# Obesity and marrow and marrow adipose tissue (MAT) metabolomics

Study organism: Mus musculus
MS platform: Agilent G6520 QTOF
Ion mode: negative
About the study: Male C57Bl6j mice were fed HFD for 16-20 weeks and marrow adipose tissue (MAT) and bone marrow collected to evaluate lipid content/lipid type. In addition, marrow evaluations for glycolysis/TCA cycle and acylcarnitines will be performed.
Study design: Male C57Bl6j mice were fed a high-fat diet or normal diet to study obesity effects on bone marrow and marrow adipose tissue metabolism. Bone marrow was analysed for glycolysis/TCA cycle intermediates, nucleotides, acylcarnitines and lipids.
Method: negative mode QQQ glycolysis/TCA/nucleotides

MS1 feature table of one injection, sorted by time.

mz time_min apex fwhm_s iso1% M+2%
1062.660 8.35 1.6e3 5 - -
812.759 8.35 1.6e3 5 - -
1160.616 8.35 1.6e3 30 - -
744.894 8.37 4.2e3 25 - -
758.784 8.37 2.2e3 15 - -
694.811 8.37 2.2e3 66 - -
1072.669 8.37 1.9e3 12 - -
1128.655 8.37 1.9e3 17 - -
1047.661 8.37 1.7e3 21 - -
810.847 8.38 3.5e3 33 - -
882.742 8.38 3.3e3 48 - -
758.773 8.38 2.4e3 21 - -
1100.632 8.38 1.9e3 24 - -
712.829 8.38 1.8e3 7 - -
818.778 8.38 1.7e3 14 - -
1018.662 8.38 1.6e3 13 - -
924.731 8.38 1.6e3 19 - -
1125.614 8.38 1.6e3 9 - -
105.020 8.40 4.1e3 63 - -
710.806 8.40 3.4e3 37 - -
247.987 8.40 2.3e3 45 - -
663.882 8.40 1.9e3 16 - -
1158.631 8.40 1.8e3 10 - -
910.745 8.40 1.8e3 29 - -
508.856 8.40 1.8e3 27 - -
698.849 8.40 1.5e3 15 - -
734.813 8.42 2.6e3 39 - -
864.730 8.42 2.6e3 19 - -
1176.617 8.42 2.4e3 51 - -
736.846 8.42 1.9e3 18 - -
820.853 8.42 1.9e3 18 - -
1194.603 8.42 1.8e3 16 - -
1136.629 8.42 1.8e3 29 - -
1107.639 8.42 1.7e3 10 - -
859.746 8.42 1.6e3 15 - -
452.891 8.42 1.6e3 10 - -
564.874 8.43 5.2e3 86 - -
662.893 8.43 4.6e3 25 - -
686.867 8.43 4.3e3 55 - -
898.761 8.43 2.1e3 15 - -
778.826 8.43 2.0e3 9 - -
972.691 8.43 1.9e3 10 - -
1192.594 8.43 1.8e3 22 - -
1096.632 8.43 1.8e3 26 - -
624.839 8.43 1.7e3 15 - -
1168.627 8.43 1.7e3 38 - -
1071.654 8.43 1.6e3 13 - -
528.907 8.43 1.6e3 7 - -
988.706 8.45 2.5e3 27 - -
620.841 8.45 2.2e3 66 - -
802.945 8.45 2.1e3 10 - -
1052.660 8.45 2.1e3 19 65 90
884.769 8.45 2.0e3 14 - -
934.719 8.45 1.9e3 20 - -
1186.597 8.45 1.8e3 38 - -
1120.625 8.45 1.8e3 33 - -
1050.648 8.45 1.6e3 15 - -
728.859 8.47 4.6e3 14 - -
946.717 8.47 2.4e3 30 - -
916.756 8.47 2.2e3 8 - -
942.695 8.47 2.2e3 23 - -
1130.632 8.47 2.1e3 43 - -
1072.650 8.47 2.1e3 9 - -
876.741 8.47 1.9e3 18 - -
908.810 8.47 1.8e3 13 - -
788.793 8.47 1.8e3 16 - -
1090.649 8.47 1.7e3 28 - -
1155.595 8.47 1.7e3 11 - -
516.866 8.48 5.2e3 186 - -
738.892 8.48 3.0e3 15 - -
868.846 8.48 2.5e3 12 - -
970.683 8.48 2.0e3 21 - -
1042.657 8.48 1.8e3 16 - -
992.692 8.48 1.7e3 9 - -
1164.595 8.48 1.7e3 33 - -
926.794 8.48 1.6e3 8 - -
931.702 8.48 1.5e3 20 - -
728.851 8.50 4.3e3 18 - -
329.990 8.50 3.6e3 114 - -
1152.612 8.50 2.8e3 29 - -
1110.640 8.50 2.1e3 11 - -
1004.697 8.50 1.9e3 19 - -
1192.618 8.50 1.9e3 18 - -
1038.660 8.50 1.9e3 26 - -
706.839 8.50 1.8e3 8 - -
984.680 8.50 1.8e3 11 - -
671.861 8.50 1.8e3 24 - -
852.754 8.50 1.7e3 6 - -
1158.609 8.50 1.6e3 18 - -
964.713 8.52 2.5e3 36 - -
616.871 8.52 1.9e3 7 - -
1088.630 8.52 1.9e3 12 - -
982.688 8.52 1.8e3 11 - -
780.831 8.52 1.7e3 18 - -
730.798 8.52 1.7e3 18 - -
1196.582 8.52 1.6e3 14 - -
238.886 8.52 1.6e3 10 - -
744.885 8.53 3.8e3 24 - -
604.857 8.53 3.5e3 35 - -
346.931 8.53 2.7e3 155 - -
922.720 8.53 2.6e3 23 - -
652.822 8.53 2.3e3 35 - -
576.894 8.53 2.3e3 13 - -
672.910 8.53 2.1e3 11 - -
1104.639 8.53 2.0e3 23 - -
648.866 8.53 1.6e3 7 - -
1184.582 8.53 1.6e3 21 - -
1188.594 8.55 1.9e3 26 - -
898.760 8.55 1.9e3 11 - -
918.714 8.55 1.8e3 23 - -
812.749 8.55 1.7e3 17 - -
1062.682 8.55 1.6e3 11 - -
792.815 8.57 2.8e3 15 - -
1022.680 8.57 2.2e3 23 - -
1178.593 8.57 2.0e3 37 - -
932.771 8.57 1.8e3 9 - -
716.892 8.57 1.7e3 14 - -
1144.610 8.57 1.7e3 16 - -
954.692 8.57 1.7e3 23 - -
770.770 8.57 1.6e3 17 - -
936.710 8.57 1.6e3 22 - -
994.670 8.57 1.6e3 26 - -
910.755 8.57 1.6e3 10 - -
179.057 8.58 3.6e3 27 - -
632.950 8.58 2.9e3 49 - -
1070.660 8.58 2.7e3 46 - -
722.833 8.58 1.9e3 25 - -
692.875 8.58 1.9e3 38 - -
1142.620 8.58 1.8e3 18 - -
1118.625 8.58 1.8e3 21 - -
1023.652 8.58 1.8e3 17 - -
1102.625 8.58 1.7e3 26 - -
764.797 8.58 1.7e3 11 - -
639.904 8.58 1.6e3 23 - -
852.763 8.60 1.8e3 12 - -
568.894 8.60 1.6e3 25 - -
1000.654 8.62 2.1e3 15 68 -
1062.649 8.62 1.7e3 42 - -
1168.598 8.62 1.7e3 9 - -
1138.634 8.62 1.7e3 7 - -
772.757 8.62 1.6e3 7 - -
978.674 8.62 1.6e3 8 - -
1018.672 8.62 1.5e3 6 - -
534.896 8.63 2.2e3 33 - -
640.852 8.63 2.0e3 19 - -
966.692 8.63 1.8e3 12 - -
698.841 8.63 1.8e3 16 - -
894.713 8.63 1.8e3 29 - -
804.815 8.63 1.7e3 42 - -
844.958 8.63 1.6e3 11 - -
864.719 8.65 2.8e3 30 - -
550.864 8.65 2.5e3 23 - -
758.766 8.65 2.3e3 9 - -
860.719 8.65 2.3e3 11 - -
916.766 8.65 2.2e3 7 - -
1040.662 8.65 1.9e3 23 - -
1086.642 8.65 1.9e3 14 - -
1153.615 8.65 1.6e3 34 - -
931.696 8.65 1.6e3 8 - -
247.986 8.66 2.3e3 137 - -
1072.634 8.66 2.1e3 24 - -
974.746 8.66 1.8e3 10 - -
1124.623 8.66 1.6e3 12 - -
1025.648 8.66 1.6e3 11 - -
704.891 8.68 4.8e3 14 - -
924.704 8.68 2.0e3 22 - -
1188.580 8.68 1.9e3 15 - -
1194.584 8.68 1.8e3 34 - -
680.869 8.70 5.2e3 13 - -
850.817 8.70 2.3e3 8 - -
599.955 8.70 1.9e3 17 - -
1049.631 8.70 1.8e3 25 - -
1148.592 8.70 1.8e3 23 - -
1084.630 8.70 1.7e3 12 - -
798.824 8.70 1.6e3 8 - -
1016.679 8.70 1.6e3 12 - -
598.867 8.71 5.7e3 44 - -
532.901 8.71 4.8e3 100 - -
207.071 8.71 3.7e3 191 - -
494.906 8.71 2.9e3 121 - -
1024.660 8.71 2.3e3 40 - -
918.697 8.71 1.9e3 9 - -
1086.649 8.71 1.9e3 9 - -
1018.645 8.71 1.9e3 5 - -
990.669 8.71 1.8e3 20 - -
1066.636 8.71 1.7e3 18 - -
682.832 8.71 1.7e3 21 - -
1078.633 8.71 1.6e3 7 - -
664.824 8.71 1.6e3 10 - -
1098.626 8.71 1.5e3 12 - -
1050.650 8.71 1.5e3 7 - -
786.871 8.73 3.7e3 22 - -
632.863 8.73 2.2e3 5 - -
576.906 8.73 2.2e3 12 - -
834.838 8.73 2.2e3 32 - -
1022.679 8.73 2.1e3 9 - -
1110.631 8.73 2.1e3 28 - -
1102.604 8.73 1.8e3 19 - -
870.699 8.73 1.7e3 12 - -
912.694 8.73 1.6e3 15 - -
